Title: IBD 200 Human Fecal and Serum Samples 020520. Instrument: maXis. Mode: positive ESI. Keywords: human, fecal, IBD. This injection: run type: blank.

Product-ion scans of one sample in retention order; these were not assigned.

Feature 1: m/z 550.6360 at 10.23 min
75.0546 23
83.0876 18
97.1043 25
121.1010 38
123.0427 42
137.0963 18
219.2078 19
237.2232 94
252.2675 18
255.2311 19
266.2465 76
267.2516 19
268.2660 26
280.2607 23
280.2979 26
282.2785 62
294.2440 100
298.3470 86
299.3473 30
312.2594 19
548.4589 23
548.5082 20

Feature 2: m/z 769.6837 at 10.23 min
117.0937 27
179.0018 19
184.0754 23
223.0650 21
281.0472 18
293.1406 62
297.0877 19
299.0599 26
341.0206 30
355.0708 100
356.0661 19
357.0666 23
359.0294 30
371.1036 24
373.0950 18
425.1495 88
426.1484 21
429.0893 52
441.1797 31
499.1700 27
767.5632 19
767.6018 22

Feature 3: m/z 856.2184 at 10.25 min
87.0443 23
117.0905 33
175.1334 27
184.0744 60
186.1236 26
223.0672 29
233.1749 36
299.0695 28
355.0710 70
356.0706 94
357.0687 100
358.0683 38
371.1010 31
372.1011 44
373.1007 71
429.0881 37
431.0885 38
447.1161 29
852.5925 23
853.6047 42
853.6970 19
854.6111 20

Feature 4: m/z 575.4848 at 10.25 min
110.1079 16
123.1180 14
125.0976 21
209.0136 12
211.0302 22
281.2503 16
291.2447 14
295.2653 29
309.0825 12
333.2518 100
334.2513 46
355.0810 13
404.6677 12
554.4475 12
554.5441 16
572.5038 85
572.6523 20
573.4476 38
573.5040 44

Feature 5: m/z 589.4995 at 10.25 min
97.1017 35
112.0372 12
183.0465 12
221.1093 13
260.1226 12
264.2691 16
281.1351 12
283.2616 12
299.0604 17
335.1836 12
347.2679 100
348.2592 24
518.4533 25
532.4625 14
558.0135 12
570.4603 15
586.3464 15
586.4858 38
586.5595 24
587.3781 21
587.5026 97

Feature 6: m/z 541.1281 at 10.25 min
73.0472 59
137.0101 43
137.0572 49
153.0044 86
155.0189 41
193.0529 52
207.0341 68
209.0507 52
211.0258 41
225.0488 45
256.2651 51
266.2827 85
283.0484 96
284.2923 66
293.1392 37
298.3119 44
299.0598 59
301.0563 100
537.6193 41
538.5079 61
538.5706 54
539.4214 62

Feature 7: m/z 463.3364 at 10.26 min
123.0111 4
191.0043 3
193.0173 100
194.0169 16
195.0143 15
207.0329 53
208.0323 7
209.0131 46
210.0127 8
211.0278 71
212.0280 12
213.0270 9
225.0443 77
226.0456 29
227.0232 59
228.0242 7
229.0186 7
281.0495 8
299.0556 4
461.2459 3
461.3277 13
463.3334 3

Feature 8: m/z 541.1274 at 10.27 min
73.0471 53
153.0054 54
193.0192 50
193.0545 64
197.0766 47
207.0331 100
239.0120 43
256.2673 44
266.2856 96
267.1214 42
281.0546 58
299.0619 62
299.3073 45
301.0580 86
302.0558 41
311.2936 48
537.6180 45
538.2988 51
538.5312 50
538.6242 45
539.2941 61
539.4016 72

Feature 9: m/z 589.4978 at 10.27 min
95.0846 3
116.0921 4
177.1321 7
181.0822 3
207.1001 4
219.2083 4
270.9952 3
283.2697 4
291.1586 3
295.2592 3
305.2576 5
308.2941 3
321.1990 4
347.2616 11
348.2475 7
550.5443 3
568.5598 3
586.4933 9
587.3211 3
587.4886 17
589.4910 100

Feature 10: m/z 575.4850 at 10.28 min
93.0703 17
123.0427 16
124.0563 12
137.0141 14
151.1107 14
193.0859 21
197.0753 13
205.1968 18
261.1520 12
278.2523 13
281.2499 13
295.2702 16
303.2309 17
307.2289 14
333.2496 100
334.2476 53
347.2580 24
532.4736 17
554.4948 21
572.5064 74
573.3744 14
573.4783 52

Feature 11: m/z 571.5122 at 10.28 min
95.0857 34
111.1172 28
123.0478 23
153.0014 24
252.2411 33
266.2842 33
282.2743 22
284.2944 100
303.2364 26
311.2912 32
326.2744 32
326.3077 25
333.2474 36
534.5194 36
552.5340 77
553.5358 44
568.4788 24
568.5704 91
569.3178 61
569.4453 40
569.4965 36
569.5678 59

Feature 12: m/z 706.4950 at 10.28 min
81.0314 41
115.0758 37
117.0911 100
175.1324 74
176.1314 31
184.0728 83
231.1629 30
233.1774 73
244.1689 38
356.2227 31
372.0968 30
407.2945 40
457.3367 35
687.4198 30
703.4016 44
703.5313 53
703.5613 66
703.6278 53
704.2714 34
704.4855 38
704.5596 93
704.7918 36

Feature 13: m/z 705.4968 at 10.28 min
115.0750 34
166.1286 29
184.0744 100
185.0808 41
214.1362 34
215.1535 26
233.1718 39
368.3893 31
371.0955 33
429.2797 25
670.5235 27
701.5930 25
702.2795 27
702.4018 28
702.5153 42
702.6100 38
702.6931 22
703.3557 25
703.4204 37
703.4780 48
703.5319 54
703.5800 72

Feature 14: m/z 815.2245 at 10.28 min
73.0465 10
99.0825 11
175.1354 10
184.0740 100
186.1255 25
221.0870 21
225.0451 10
239.0927 22
273.1868 10
281.0508 20
299.0650 23
341.0172 21
355.0688 88
356.0671 22
357.0701 24
359.0222 11
429.0916 12
811.6517 11
812.5806 15
812.6682 18
813.3852 11
813.6058 14

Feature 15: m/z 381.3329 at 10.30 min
74.0605 6
120.0839 5
165.0553 5
169.0491 5
181.0879 7
186.1145 20
187.1217 20
197.1068 25
198.1154 13
199.1264 10
200.1201 5
209.0804 10
210.1172 6
211.1236 100
212.1274 23
213.1387 11
225.1414 6
226.1500 12
296.2410 4
340.3965 5
366.3015 7
379.1690 7

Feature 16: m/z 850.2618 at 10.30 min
117.0905 9
157.1274 8
175.1320 16
215.1438 17
233.1727 21
281.0501 9
291.2117 9
355.0696 49
356.0662 11
371.1031 100
372.1044 34
373.1007 21
429.0884 28
430.0965 11
445.1188 47
446.1221 23
577.1287 9
846.6085 14
847.4951 14
847.5556 10
847.5773 12
848.5774 9

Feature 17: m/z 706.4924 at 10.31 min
109.1040 21
115.0791 36
117.0894 67
175.1341 39
184.0752 84
185.1228 21
233.1732 39
265.1097 20
313.1915 21
316.2032 24
319.8929 21
407.2961 38
412.2937 19
466.2960 27
651.5255 21
685.4995 19
703.3970 52
703.5192 100
703.6373 39
704.4311 23
704.4824 29
704.5475 51

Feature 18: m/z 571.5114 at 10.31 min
76.0388 9
137.0097 12
233.2242 11
251.2375 15
266.2825 27
283.2611 10
284.2963 55
285.2981 9
302.3114 8
311.2932 12
326.2672 18
333.2513 12
534.5248 11
552.5330 44
553.5322 21
554.5350 10
568.5682 26
569.3159 30
569.4423 10
569.4859 23
569.5737 17
571.5034 100

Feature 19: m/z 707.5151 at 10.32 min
69.0456 10
101.0630 8
117.0920 17
137.0112 12
137.1060 10
184.0771 13
233.1755 9
291.2143 7
407.2982 14
408.3034 8
503.3241 9
539.3546 7
691.5071 7
691.5848 8
704.3920 9
704.4879 10
704.5958 9
705.1380 9
705.2209 9
705.4014 23
705.4842 100
705.8120 13

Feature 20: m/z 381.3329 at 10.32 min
74.0623 8
163.0731 7
185.1066 11
186.1124 15
187.1198 12
197.1072 16
198.1126 12
199.1242 11
209.0806 18
211.1231 100
212.1318 16
213.1324 14
223.0958 12
226.1552 7
277.1404 7
366.3038 11
379.1626 11
379.2166 7

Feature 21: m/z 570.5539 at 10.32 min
76.0401 29
123.1189 18
149.1321 18
233.2256 24
251.2366 40
266.2835 33
280.2657 46
284.2944 98
285.3026 29
308.2591 21
311.2917 57
313.3352 22
326.2691 73
327.2773 33
344.2776 18
534.5356 38
535.5242 22
552.5313 100
553.5417 31
567.4631 29
568.5628 42
570.5472 24

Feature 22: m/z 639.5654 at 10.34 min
118.9975 12
121.0147 16
137.0095 100
138.0071 15
153.0043 47
155.0187 25
171.0131 43
179.0009 39
194.9984 18
197.0125 13
263.0944 20
264.2687 12
283.2624 11
323.1025 11
389.2895 22
391.2983 21
407.3030 27
408.3034 13
601.4803 12
623.5505 11
627.3796 22
637.4993 15

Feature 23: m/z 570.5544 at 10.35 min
76.0407 17
81.0679 13
83.0862 13
109.1006 13
233.2283 37
251.2373 33
266.2851 22
280.2681 35
284.2947 67
308.2580 15
311.2961 39
312.3268 32
326.2690 100
327.2704 18
344.2776 27
345.2837 16
534.5251 16
552.5284 30
553.5345 17
567.4678 16
568.4686 13
568.5704 70

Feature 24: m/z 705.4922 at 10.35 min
87.0438 33
117.0915 50
137.1059 41
175.1332 38
184.0744 100
185.1137 35
214.1374 34
251.1814 34
291.2179 43
371.0995 69
372.1009 32
407.3020 35
408.3085 36
505.3374 35
626.4362 33
691.5999 37
701.4899 39
702.3961 33
702.5614 65
703.4208 66
703.4988 68
703.5754 71

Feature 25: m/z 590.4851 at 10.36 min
109.1031 16
123.0439 16
179.0108 12
254.2503 10
265.1047 13
281.1021 10
285.0068 11
299.0586 11
306.2596 12
308.2958 10
310.3119 22
333.1675 11
347.2639 78
348.2516 100
366.2629 12
421.1777 11
423.1776 13
532.5379 12
587.4149 11
587.4853 30
587.5350 17
588.4957 80

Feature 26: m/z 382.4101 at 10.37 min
74.0608 37
123.0416 33
133.0524 36
187.1250 34
194.9158 19
197.1085 27
199.1241 24
210.0835 17
211.1225 100
212.1248 24
295.1652 21
340.3664 34
340.3945 20
366.3089 29

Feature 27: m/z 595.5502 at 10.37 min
69.0438 11
193.0163 19
236.2358 15
266.2827 12
269.1493 34
282.2755 22
291.1563 10
296.2963 33
300.2913 27
307.1537 10
309.1654 13
310.3239 10
355.0697 16
433.2999 15
437.3436 12
507.4119 100
508.4245 11
568.5379 25
583.4105 26
592.4855 30
593.4744 25
593.5066 28

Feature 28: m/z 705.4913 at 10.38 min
108.0891 9
115.0742 7
117.0902 8
175.1336 8
184.0753 23
215.1423 10
291.2249 9
298.0834 8
368.3924 7
371.0988 8
429.0910 8
430.0847 7
445.1217 8
457.3177 7
701.4637 7
702.4070 15
702.4608 18
702.5612 13
703.4512 16
703.5007 24
703.5485 28
705.4808 100

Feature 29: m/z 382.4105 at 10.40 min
133.0528 23
151.1465 24
186.1151 18
200.2121 19
209.0798 28
211.1240 100
213.1379 18
224.0980 35
312.1512 18
340.3878 30

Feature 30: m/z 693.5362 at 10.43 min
109.0980 1
117.0915 2
153.0033 1
225.2214 1
238.9607 1
247.1377 1
256.9616 1
313.1943 1
366.3000 1
407.3111 1
675.6079 1
677.6046 1
690.1925 1
690.3821 1
690.5327 2
690.6052 1
691.3728 1
691.4514 1
691.5164 7
691.6167 1
691.8709 1
693.5265 100

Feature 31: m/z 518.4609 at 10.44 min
118.9993 5
121.0140 100
122.0156 16
137.0092 51
138.0090 6
153.0026 30
171.0135 23
205.1072 21
206.1078 6
221.1038 6
223.1182 17
239.1122 14
240.1177 5
373.2952 8
391.3043 7
457.3876 6
458.3862 7
475.3982 27
515.3477 6
516.3604 6
516.4342 5
518.4534 94

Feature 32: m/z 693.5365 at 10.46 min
87.0450 8
101.0619 11
117.0910 18
175.1316 8
186.1306 7
221.1615 9
311.2929 10
323.3038 8
329.1763 7
505.3232 7
535.5219 7
677.5264 18
678.5246 12
690.1915 11
690.5331 24
690.7786 8
691.4064 9
691.5127 100
691.6574 7

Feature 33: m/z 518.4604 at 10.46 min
119.9979 4
121.0136 100
122.0141 22
123.0134 4
137.0087 70
138.0089 13
153.0040 42
154.0020 5
155.0224 8
171.0140 18
205.1079 18
206.1058 4
221.1015 6
223.1173 20
239.1099 8
373.2937 10
391.3025 22
392.3052 6
457.3878 10
475.4003 18
476.4026 4
516.2927 5

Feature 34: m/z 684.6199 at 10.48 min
69.0446 6
117.0907 6
137.0085 78
139.0055 31
153.0033 53
154.0063 6
154.9989 13
155.0202 15
171.0149 34
173.0116 8
319.2228 6
389.2917 39
390.2947 8
391.2932 10
407.3007 100
408.3024 32
409.3018 18
668.6083 6
681.4737 21
681.5540 14
682.4809 13
684.6104 11

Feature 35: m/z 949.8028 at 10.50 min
205.1065 4
223.1189 4
239.1116 3
391.3038 5
457.3887 33
458.3903 13
459.3874 3
475.3985 100
476.4011 44
477.3968 12
478.4031 2
601.4824 14
602.4902 8
603.4800 4
769.6692 9
770.6700 8
771.6747 4
915.7460 3

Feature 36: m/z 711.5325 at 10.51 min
69.0450 7
99.0827 6
115.0763 6
117.0908 7
233.1751 3
379.3162 6
407.3025 5
408.3081 6
443.3392 4
539.3568 3
597.8884 3
655.5649 6
695.5292 5
707.5148 14
707.6216 6
708.5035 42
708.6161 16
709.1436 6
709.3223 5
709.5054 100
709.6022 37
709.7515 5

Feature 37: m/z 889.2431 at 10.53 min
147.0664 11
149.0459 11
207.0319 11
221.0849 36
225.0432 11
239.0954 21
240.0953 11
281.0507 21
282.0499 11
295.1024 18
299.0609 31
341.0167 30
342.0168 12
355.0690 97
356.0703 38
357.0710 23
359.0284 30
360.0311 12
415.0366 21
429.0883 100
430.0901 54
431.0845 26

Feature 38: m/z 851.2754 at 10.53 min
223.0642 34
224.0666 42
293.1430 65
300.0695 39
341.0182 63
342.0165 47
351.1300 35
355.0694 55
356.0670 100
357.0663 42
367.1630 54
369.1461 59
371.1026 70
371.1318 57
372.1010 49
373.1044 35
425.1454 74
426.1510 68
427.1500 42
431.0896 60
441.1809 37
442.1879 52

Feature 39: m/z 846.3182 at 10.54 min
143.1260 23
223.0654 22
281.0509 27
293.1416 45
299.0609 23
355.0694 100
356.0719 49
357.0679 26
359.0237 25
367.1604 22
369.1405 22
371.0994 75
373.1018 23
425.1473 75
426.1496 26
427.1438 24
429.0864 30
430.0873 23
441.1806 49
445.1194 20
499.1681 23
515.1957 20

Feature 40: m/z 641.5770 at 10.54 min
118.9981 20
121.0136 47
137.0091 63
153.0039 100
155.0204 26
171.0158 29
179.0010 62
210.9936 20
229.0015 28
262.2572 19
263.0966 24
372.2818 25
389.2905 56
390.2917 23
391.2993 27
407.2984 67
408.3029 55
627.3867 55
628.3799 26
629.3873 22
639.5551 61
641.5806 39

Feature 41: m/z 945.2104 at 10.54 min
101.0958 4
221.0826 8
244.1677 4
281.0537 4
295.1128 4
341.0179 4
355.0699 21
429.0853 21
430.0944 9
433.0816 4
457.3864 25
458.3871 7
475.3980 100
476.4037 24
477.3985 5
541.1120 4
601.4895 15
602.4877 6
769.6755 14
770.6712 4
913.7614 7
941.6970 7

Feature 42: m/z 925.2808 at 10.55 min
223.0636 18
281.0515 13
297.0821 14
299.0623 19
341.0177 14
355.0699 100
356.0695 35
357.0699 21
358.0712 6
359.0279 16
371.1006 88
372.1014 36
373.0968 20
374.0975 5
429.0875 57
430.0897 22
431.0844 14
432.0850 6
445.1184 32
446.1201 15
447.1170 13
503.1040 7

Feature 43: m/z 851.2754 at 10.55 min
143.1254 28
223.0643 68
283.0486 33
293.1422 86
300.0624 38
341.0168 35
351.1299 30
355.0712 78
356.0713 100
357.0700 67
358.0660 31
369.1407 31
371.1000 79
372.1007 57
373.0978 61
425.1463 79
426.1513 58
427.1467 72
431.0950 35
441.1762 59
442.1760 42
443.1786 57

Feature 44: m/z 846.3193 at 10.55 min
223.0641 51
281.0513 25
293.1419 51
297.0807 17
299.0629 17
341.0168 14
355.0692 100
356.0682 28
357.0702 17
359.0275 23
367.1615 22
369.1392 23
371.1005 75
372.1039 21
425.1463 59
426.1470 19
427.1465 15
429.0891 37
441.1799 51
442.1763 22
445.1147 24
499.1643 19

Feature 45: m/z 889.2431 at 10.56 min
147.0646 12
149.0457 8
207.0336 8
221.0859 27
225.0429 13
239.0956 20
240.0979 6
281.0504 20
295.0996 6
299.0616 25
341.0170 27
355.0692 100
356.0701 30
357.0661 21
359.0272 27
360.0282 9
415.0345 12
418.9872 6
429.0882 92
430.0891 36
431.0863 20
432.0885 6

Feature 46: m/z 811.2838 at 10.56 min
73.0463 33
133.0496 33
143.1255 20
149.0448 61
167.0552 20
221.0850 19
239.0915 23
267.0352 23
281.0499 80
299.0621 100
300.0604 19
341.0185 26
351.1325 28
355.0705 49
359.0271 58
360.0299 21
369.1378 39
415.0373 68
429.0895 19
485.1104 29
486.1162 18
499.1631 32

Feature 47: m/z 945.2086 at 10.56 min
99.0826 6
175.1315 7
185.1158 6
239.0949 10
281.0479 11
295.1082 8
299.0447 5
355.0760 12
359.0325 6
360.0297 7
429.0893 11
457.3843 24
475.3971 67
476.3993 10
477.3948 5
601.5022 7
677.4761 5
769.6672 7
941.6755 6
942.6840 8
942.7601 5
945.1954 100

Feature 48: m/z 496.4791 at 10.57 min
69.0703 23
81.0701 13
95.0857 11
97.1015 23
111.0797 10
118.9980 16
121.0136 100
121.1022 17
122.0135 11
123.0095 11
123.0441 15
135.1184 11
137.0086 97
153.0028 28
154.0033 11
171.0140 10
237.2210 27
254.2473 83
255.2482 10
268.2619 15
391.3019 14
494.5635 41

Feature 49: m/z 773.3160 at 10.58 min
99.0822 24
117.0912 23
161.1349 30
184.0745 61
186.1248 21
223.0598 44
293.1402 47
355.0694 61
356.0736 26
357.0675 28
363.2166 32
364.2208 38
365.2195 23
426.1457 60
496.2221 23
497.2165 32
712.6294 23
769.5410 42
770.6763 46
771.5740 100
771.6459 41
771.6921 34

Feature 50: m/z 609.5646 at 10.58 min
139.0697 41
236.2404 13
268.3032 13
278.2939 12
283.2632 38
284.2645 18
296.2949 100
297.2992 20
305.2957 19
310.3107 31
311.3108 12
314.3057 49
315.3126 13
317.2470 14
323.3036 44
337.3253 18
564.5336 12
582.5452 38
583.5512 20
606.5491 14
607.3222 40
607.4859 42

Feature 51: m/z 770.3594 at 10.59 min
143.1259 24
223.0661 47
293.1413 83
294.1467 19
297.0826 26
355.0716 100
356.0698 22
357.0714 29
363.2202 59
369.1394 22
371.1002 40
372.1023 25
425.1464 69
426.1535 30
429.0912 20
441.1763 26
495.2236 61
496.2276 47
512.2574 24
767.6000 22
767.6470 25
768.5060 28

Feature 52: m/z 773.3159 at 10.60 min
81.0325 44
101.0612 60
115.0747 63
184.0762 47
223.0658 73
233.1734 41
293.1459 38
299.0568 46
355.0692 85
356.0630 100
357.0690 82
363.2145 79
373.0987 71
427.1476 60
495.2206 44
496.2275 42
497.2178 51
769.4904 46
769.6430 63
770.5450 45
771.5593 76
771.6622 56

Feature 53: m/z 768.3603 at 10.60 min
143.1218 19
161.1359 23
223.0635 64
293.1407 56
294.1419 18
297.0814 35
355.0694 100
356.0704 44
357.0689 28
363.2181 49
364.2245 20
371.1026 67
425.1432 55
426.1512 19
441.1771 30
495.2256 63
496.2224 20
511.2548 35
764.5194 47
764.8571 21
765.4995 29
765.5810 18

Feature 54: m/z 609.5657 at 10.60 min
99.0566 13
109.1027 19
139.0682 15
193.0846 15
236.2368 13
250.2557 15
278.2847 13
283.2624 53
296.2946 100
297.2959 13
310.3070 21
311.2991 17
314.3052 52
323.3018 68
355.0641 37
356.0692 15
564.5270 20
582.5485 43
606.4799 13
606.5561 13
607.3238 37
607.5036 26

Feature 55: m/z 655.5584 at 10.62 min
97.1020 23
123.1168 20
137.0090 100
138.0077 25
153.0037 100
154.0039 19
171.0143 52
173.0111 19
323.2386 22
325.2538 42
389.2871 39
407.3004 92
408.3010 25
619.5240 19
635.5212 39
636.5237 35
637.5356 99
638.5432 40
639.5341 28
652.5311 20
653.5360 35
655.5491 44

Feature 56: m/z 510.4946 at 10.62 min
69.0711 9
83.0855 12
95.0864 13
97.1014 17
123.1167 14
135.1176 12
139.1080 10
143.1226 8
149.1329 12
209.0780 12
226.2511 7
233.2247 8
239.0038 7
251.2343 23
254.2487 9
256.2653 12
268.2625 100
269.2693 10
279.1194 8
286.2784 14
508.4404 9
508.5784 43

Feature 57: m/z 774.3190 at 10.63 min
81.0305 44
117.0916 50
175.1364 50
184.0727 47
185.1170 86
214.1204 32
355.0712 32
357.0747 36
387.2320 36
427.1540 47
429.2773 37
495.3179 35
503.3022 34
582.3818 47
770.5388 47
770.6821 38
771.4036 36
771.5530 93
771.6634 71
772.5173 55
772.5843 100
772.6689 57

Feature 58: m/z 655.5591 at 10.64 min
95.0868 16
121.0134 17
137.0085 48
153.0028 100
154.0044 18
155.0045 16
155.0178 16
171.0144 53
323.2381 33
325.2543 25
389.2921 47
407.2977 69
408.3026 20
635.5215 30
636.5204 21
637.5381 68
638.5349 60
639.5363 16
653.4300 21
653.5054 17
653.5440 26
655.5552 33

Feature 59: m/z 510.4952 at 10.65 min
81.0708 14
83.0491 7
83.0857 11
95.0851 8
97.0646 11
121.1017 12
123.1170 10
135.1153 10
149.1338 12
193.0825 8
209.0806 10
226.2513 10
233.2252 23
237.1077 12
251.2353 28
252.2634 7
256.2665 8
268.2631 100
269.2654 9
282.1081 6
282.2803 10
508.5755 52

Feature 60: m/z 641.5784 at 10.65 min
118.9977 25
121.0113 23
137.0084 99
153.0035 60
171.0146 52
179.0025 58
180.0035 28
194.9955 78
197.0127 22
239.0079 30
263.0932 43
281.1055 100
341.1091 28
389.2869 63
391.3020 30
407.2990 40
408.2971 30
557.3055 22
627.3873 35
628.3891 33
639.5115 81
639.5576 72

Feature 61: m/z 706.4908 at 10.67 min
69.0454 31
81.0308 44
101.0593 53
115.0727 34
117.0899 81
157.1029 47
175.1351 61
184.0749 58
186.1239 51
200.1197 46
233.1703 32
244.1655 41
267.1772 32
273.1849 54
331.2212 44
342.2128 34
445.2690 39
487.3109 37
545.3538 33
703.4948 42
703.5823 87
704.5817 100

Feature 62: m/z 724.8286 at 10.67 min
115.0758 13
117.0908 26
175.1327 23
185.1175 13
186.1242 17
267.1764 13
273.1895 13
291.2138 16
408.2582 18
430.2741 12
445.2701 14
655.4543 43
656.4651 20
657.4670 17
685.4376 43
686.4335 20
721.4389 17
721.4876 42
721.5511 100
721.6347 23
722.5179 38
722.5660 66

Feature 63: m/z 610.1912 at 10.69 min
73.0469 24
139.0692 13
147.0658 15
149.0456 20
167.0547 7
221.0837 39
239.0951 27
240.0954 7
266.9983 18
267.9997 7
281.0493 22
282.0504 8
283.2647 7
285.0093 36
286.0111 10
299.0600 32
300.0630 6
355.0686 100
356.0686 38
357.0662 17
400.9835 21
415.0369 11
